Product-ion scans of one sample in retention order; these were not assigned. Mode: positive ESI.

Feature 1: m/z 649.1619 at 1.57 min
|mz|intensity|
|-----|-----|
|98.9751|26|
|107.0489|36|
|116.9858|13|
|149.9291|3|
|158.9963|100|
|177.0067|41|
|215.0205|4|
|219.0172|28|
|233.0327|21|
|251.0430|4|
|275.0431|36|
|289.0574|4|
|307.0692|5|
|335.0635|45|
|353.0754|47|
|408.3919|3|
|441.1053|15|
|483.1165|18|
|497.1157|3|

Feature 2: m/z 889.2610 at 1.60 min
|mz|intensity|
|-----|-----|
|107.0489|28|
|147.1537|2|
|150.9908|3|
|158.9968|3|
|170.9957|4|
|174.9912|8|
|177.0060|2|
|189.0074|3|
|193.0017|15|
|201.0073|4|
|219.0176|26|
|237.0283|17|
|239.0225|3|
|241.0455|2|
|247.0114|3|
|277.0228|47|
|281.0341|2|
|295.0325|50|
|383.0641|100|
|441.1068|10|
|457.6799|3|
|459.0808|10|
|487.1093|9|
|537.3759|2|

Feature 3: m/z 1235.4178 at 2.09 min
|mz|intensity|
|-----|-----|
|107.0490|46|
|157.0473|2|
|245.0626|93|
|361.1101|100|
|629.2042|83|

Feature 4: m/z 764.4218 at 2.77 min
|mz|intensity|
|-----|-----|
|85.0282|9|
|95.0854|6|
|105.0981|6|
|111.0803|14|
|123.0801|14|
|137.0961|10|
|319.8743|6|
|387.9178|6|
|571.6755|8|
|579.2235|6|
|764.4198|100|

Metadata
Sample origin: Cucumis melo and Bacillus subtilis
Acquired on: Q Exactive
Preparation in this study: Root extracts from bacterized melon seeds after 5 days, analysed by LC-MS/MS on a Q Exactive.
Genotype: bslA knockout
Setting: root position: inicio
Material: seed root
Time: 5 days
Project: Bacterized roots 3
Tags: bacterial interactions
Accession: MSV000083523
